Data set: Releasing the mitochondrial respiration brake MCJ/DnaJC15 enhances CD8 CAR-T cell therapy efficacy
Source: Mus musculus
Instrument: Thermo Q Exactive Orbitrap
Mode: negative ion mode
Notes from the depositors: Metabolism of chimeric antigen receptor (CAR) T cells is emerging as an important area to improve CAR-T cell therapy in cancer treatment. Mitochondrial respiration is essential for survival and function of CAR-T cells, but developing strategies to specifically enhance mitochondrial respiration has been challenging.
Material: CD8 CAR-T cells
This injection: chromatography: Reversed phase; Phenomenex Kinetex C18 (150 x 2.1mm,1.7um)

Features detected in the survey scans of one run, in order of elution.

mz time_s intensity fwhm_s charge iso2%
166.994 25 8.6e4 12 - -
174.956 25 8.8e4 3 - -
188.972 26 3.6e5 4 - -
120.032 26 1.4e5 26 1 -
201.025 26 1.2e5 2 - -
161.046 27 1.0e5 3 - -
174.956 28 7.2e4 2 - -
83.025 28 4.5e5 4 - -
98.025 28 2.2e5 9 - -
201.026 28 1.1e5 6 - -
115.040 28 9.2e4 2 - -
126.965 28 3.4e5 1 - -
157.087 28 7.6e4 12 - -
188.972 29 3.1e5 1 - -
165.019 29 2.5e5 4 - -
121.030 29 1.1e5 2 - -
115.040 29 8.7e4 1 - -
177.968 29 7.3e4 19 - -
126.965 30 3.4e5 1 - -
188.972 30 3.2e5 1 - -
161.046 30 1.1e5 2 - -
83.025 30 4.3e5 4 - -
174.956 30 7.6e4 3 - -
109.041 30 6.8e4 5 - -
78.919 31 2.7e5 9 - -
121.030 31 1.1e5 3 - -
217.003 31 5.9e5 3 - -
126.965 31 3.5e5 2 - -
74.025 31 1.7e5 5 - -
96.970 31 1.4e5 4 - -
117.929 31 9.9e4 4 - -
188.972 32 3.0e5 2 - -
68.014 32 1.7e5 2 - -
84.991 32 1.0e5 5 - -
234.976 33 1.7e5 19 1 37
141.017 33 6.1e5 2 - -
74.025 33 1.8e5 3 - -
221.958 33 6.8e4 18 - -
217.003 34 5.5e5 1 - -
235.974 34 1.6e5 18 - -
171.103 34 8.1e4 7 - -
119.947 34 7.3e4 3 - -
178.857 34 5.7e4 4 - -
78.919 35 2.9e5 2 - -
103.004 35 2.2e5 6 - -
132.900 35 1.3e5 4 - -
98.967 35 1.1e5 3 - -
178.943 35 9.1e4 3 - -
168.914 35 7.8e4 2 - -
135.895 35 3.0e5 4 - -
148.864 35 1.4e5 1 - -
137.892 35 9.9e4 3 - -
179.860 35 8.5e4 3 - -
182.857 35 7.4e4 4 - -
225.922 35 5.6e4 3 - -
89.024 35 4.9e5 1 - -
180.860 35 2.1e5 3 - -
178.859 35 1.4e5 3 - -
88.004 35 1.2e5 2 - -
182.862 35 8.6e4 3 - -
129.056 35 8.4e4 11 - -
225.986 35 7.9e4 2 - -
176.859 35 6.3e4 1 - -
96.922 36 2.4e5 2 - -
223.927 36 1.8e5 3 - -
177.860 36 1.3e5 4 - -
237.942 36 9.5e4 3 - -
238.940 36 7.6e4 3 - -
447.063 36 6.8e4 3 - -
207.051 36 6.3e4 4 - -
219.087 36 5.7e4 3 - -
171.041 36 1.9e5 3 - -
132.946 36 1.9e5 3 - -
76.988 36 9.3e4 4 - -
203.067 36 6.0e4 3 - -
252.844 36 5.8e4 3 - -
306.077 36 4.7e5 2 1 6
333.059 36 2.4e5 3 - -
344.998 36 1.4e5 4 1 -
174.861 36 1.3e5 3 - -
219.969 36 8.9e4 4 - -
215.067 36 7.3e4 3 - -
176.859 36 5.9e4 1 - -
115.004 37 1.6e5 3 - -
220.940 37 1.1e5 3 - -
109.041 37 7.0e4 4 - -
217.083 37 5.6e4 2 - -
274.105 37 5.5e4 2 - -
160.842 37 5.5e5 2 - -
102.056 37 3.6e5 3 - -
135.030 37 3.3e5 3 - -
72.993 37 2.9e5 6 - -
133.014 37 2.9e5 4 - -
193.035 37 2.6e5 3 - -
153.869 37 2.4e5 4 - -
445.053 37 1.7e5 3 - -
100.004 37 1.3e5 3 - -
198.954 37 1.1e5 3 - -
114.020 37 9.7e4 4 - -
233.078 37 7.9e4 3 - -
